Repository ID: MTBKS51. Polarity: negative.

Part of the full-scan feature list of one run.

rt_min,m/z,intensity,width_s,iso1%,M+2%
9.38,177.846,7.1e0,5,-,-
9.39,368.979,2.8e1,6,-,-
9.39,141.868,1.5e1,4,-,-
9.39,114.928,6.1e0,4,-,-
9.39,169.895,5.1e0,3,-,-
9.39,105.937,3.0e0,5,-,-
9.40,395.229,9.1e0,6,-,-
9.41,134.989,1.0e1,2,-,-
9.41,135.899,4.1e0,4,-,-
9.41,314.727,4.1e0,4,-,-
9.42,172.832,4.1e1,9,-,-
9.42,316.735,1.0e1,7,-,-
9.42,173.869,9.1e0,4,-,-
9.43,199.803,2.9e1,8,-,-
9.43,126.886,4.1e0,3,-,-
9.44,159.871,1.6e1,12,-,-
9.44,103.920,1.4e1,10,-,-
9.44,168.985,8.3e0,9,-,-
9.45,179.839,6.1e0,3,-,-
9.45,174.872,9.3e0,6,-,-
9.45,101.939,8.8e0,5,-,-
9.45,146.942,8.3e0,5,-,-
9.45,151.874,7.1e0,4,-,-
9.45,163.848,7.1e0,5,-,-
9.46,125.872,3.9e1,31,-,-
9.46,136.907,5.8e0,5,-,-
9.47,170.837,4.2e1,5,-,-
9.47,161.863,1.4e1,5,-,-
9.47,206.974,7.8e0,5,-,-
9.47,140.872,4.1e0,5,-,-
9.47,216.852,4.1e0,4,-,-
9.48,141.869,2.2e1,4,-,-
9.48,134.985,7.1e0,4,-,-
9.49,138.871,7.1e0,7,-,-
9.49,158.843,5.1e0,4,-,-
9.50,293.174,1.5e1,4,-,-
9.50,146.934,1.2e1,8,-,-
9.50,102.953,1.2e1,4,-,-
9.50,143.868,9.2e0,4,-,-
9.51,117.929,2.1e1,13,-,-
9.51,136.873,1.6e1,4,-,-
9.51,186.874,5.1e0,2,-,-
9.51,123.907,5.0e0,7,-,-
9.52,168.837,3.3e1,22,-,-
9.52,339.202,7.6e0,6,-,-
9.52,387.789,3.0e0,5,-,-
9.53,174.828,2.0e1,12,-,-
9.53,405.274,4.1e0,4,-,-
9.53,252.834,4.1e0,5,-,-
9.54,103.915,9.4e0,4,-,-
9.54,135.896,9.1e0,10,-,-
9.54,118.920,7.2e0,8,-,-
9.55,112.989,1.2e1,3,-,-
9.55,163.844,8.3e0,5,-,-
9.56,134.991,1.1e1,3,-,-
9.56,151.878,9.1e0,3,-,-
9.56,549.664,4.1e0,4,-,-
9.57,172.834,4.2e1,11,-,-
9.57,162.979,1.2e1,3,-,-
9.57,159.859,9.1e0,3,-,-
9.57,168.980,9.1e0,5,-,-
9.58,127.869,3.0e1,21,-,-
9.58,164.837,2.2e1,12,-,-
9.58,141.869,1.6e1,4,-,-
9.59,128.878,4.9e0,5,-,-
9.60,102.947,2.3e1,15,-,-
9.61,122.894,8.9e0,6,-,-
9.62,122.898,1.0e1,8,-,-
9.62,118.939,8.4e0,2,-,-
9.62,383.788,4.1e0,6,-,-
9.63,103.920,1.2e1,5,-,-
9.63,190.871,5.0e0,4,-,-
9.63,358.727,3.0e0,6,-,-
9.64,137.009,3.9e1,57,-,-
9.64,180.866,1.0e1,8,-,-
9.64,135.896,8.2e0,3,-,-
9.64,405.270,5.1e0,4,-,-
9.64,179.846,5.1e0,3,-,-
9.65,114.936,1.3e1,8,-,-
9.65,123.875,3.0e0,2,-,-
9.66,100.932,1.8e1,24,-,-
9.66,173.871,9.1e0,4,-,-
9.67,145.928,1.1e1,4,-,-
9.67,199.805,4.1e1,9,-,-
9.67,161.866,2.1e1,4,-,-
9.68,195.814,5.3e1,8,-,-
9.70,210.819,4.1e0,6,-,-
9.71,168.836,3.5e1,4,-,-
9.71,218.877,5.1e0,5,-,-
9.72,173.867,8.7e0,4,-,-
9.72,169.905,3.4e0,5,-,-
9.72,164.838,2.2e1,5,-,-
9.72,112.982,6.1e0,4,-,-
9.73,101.940,8.1e0,6,-,-
9.73,157.872,6.1e0,8,-,-
9.75,115.920,4.2e1,58,-,-
9.75,117.929,2.3e1,11,-,-
9.75,136.877,1.7e1,6,-,-
9.75,125.926,7.1e0,7,-,-
9.75,148.905,4.1e0,5,-,-
9.76,174.829,1.9e1,5,-,-
9.76,136.908,7.1e0,7,-,-
9.77,168.838,3.5e1,13,-,-
9.77,118.993,8.1e0,7,-,-
9.78,205.842,6.1e0,4,-,-
9.78,153.869,6.1e0,5,-,-
9.78,134.892,1.9e1,2,-,-
9.78,179.841,9.8e0,6,-,-
9.78,176.833,9.3e0,5,-,-
9.78,129.865,7.9e0,4,-,-
9.78,118.904,3.0e0,4,-,-
9.79,135.900,8.1e0,4,-,-
9.79,177.848,8.0e0,6,-,-
9.79,122.892,6.1e0,9,-,-
9.79,297.742,5.1e0,4,-,-
9.80,118.931,4.1e0,4,-,-
9.81,172.831,4.7e1,13,-,-
9.81,126.937,3.0e0,4,-,-
9.82,201.799,8.3e0,5,-,-
9.82,262.857,8.1e0,4,-,-
9.83,141.866,1.4e1,3,-,-
9.83,199.803,3.4e1,4,-,-
9.84,199.808,4.0e1,5,-,-
9.84,103.920,1.5e1,9,-,-
9.84,177.837,8.1e0,6,-,-
9.85,102.948,1.9e1,7,-,-
9.85,155.867,7.1e0,10,-,-
9.85,485.297,7.1e0,3,-,-
9.85,209.828,4.1e0,5,-,-
9.85,309.777,4.1e0,5,-,-
9.86,127.872,3.6e1,15,-,-
9.86,143.869,1.1e1,2,-,-
9.86,144.917,5.1e0,6,-,-
9.89,125.873,4.6e1,23,-,-
9.89,171.838,7.1e0,3,-,-
9.89,122.893,7.1e0,10,-,-
9.90,159.869,1.9e1,6,-,-
9.90,179.843,9.1e0,8,-,-
9.92,100.929,1.9e1,3,-,-
9.93,159.867,1.7e1,3,-,-
9.94,129.871,7.1e0,4,-,-
9.95,199.805,3.9e1,10,-,-
9.95,135.895,6.3e0,4,-,-
9.96,183.011,1.0e1,3,-,-
9.97,141.870,1.6e1,6,-,-
9.97,162.984,1.2e1,4,-,-
9.98,669.525,3.0e0,4,-,-
9.99,168.836,3.9e1,5,-,-
9.99,318.736,7.1e0,6,-,-
10.00,145.930,1.1e1,3,-,-
10.00,438.101,3.0e0,5,-,-
10.00,299.723,5.1e0,3,-,-
10.00,126.878,3.0e0,3,-,-
10.01,115.920,3.8e1,28,-,-
10.01,178.864,9.1e0,6,-,-
10.01,178.826,7.1e0,4,-,-
10.01,114.929,5.1e0,4,-,-
10.02,102.947,2.4e1,6,-,-
10.02,174.829,2.4e1,4,-,-
10.02,163.844,9.3e0,7,-,-
10.02,293.182,5.1e0,4,-,-
10.02,236.107,3.0e0,5,-,-
10.03,135.905,1.0e1,4,-,-
10.03,243.799,3.0e0,5,-,-
10.05,232.047,3.0e0,4,-,-
10.05,164.838,2.2e1,7,-,-
10.05,146.937,1.3e1,13,-,-
10.06,103.921,1.5e1,6,-,-
10.06,118.992,7.1e0,6,-,-
10.07,135.901,1.1e1,4,-,-
10.08,168.840,2.6e1,3,-,-
10.08,108.902,3.0e0,7,-,-
10.09,160.845,5.2e1,3,-,-
10.09,125.874,4.7e1,10,-,-
10.09,182.859,1.2e1,5,-,-
10.09,142.882,4.1e0,3,-,-
10.09,352.853,3.0e0,5,-,-
10.10,141.865,1.9e1,8,-,-
10.10,307.859,4.1e0,6,-,-
10.11,100.934,1.7e1,8,-,-
10.11,117.928,1.6e1,4,-,-
10.11,143.863,1.4e1,5,-,-
10.11,112.993,5.1e0,3,-,-
10.11,162.981,7.1e0,3,-,-
10.11,368.739,4.1e0,6,-,-
10.11,112.976,4.1e0,4,-,-
10.12,104.931,3.0e0,4,-,-
10.13,172.832,4.8e1,13,-,-
10.13,208.822,5.1e0,4,-,-
10.14,368.972,4.1e0,5,-,-
10.16,405.265,1.3e1,5,-,-
10.16,145.928,1.0e1,2,-,-
10.16,174.878,8.1e0,8,-,-
10.16,328.753,5.1e0,4,-,-
10.17,209.827,6.1e0,3,-,-
10.18,164.834,1.9e1,3,-,-
10.18,112.986,5.1e0,3,-,-
10.18,128.874,4.1e0,4,-,-
10.19,182.872,6.3e0,4,-,-
10.19,193.820,5.7e0,6,-,-
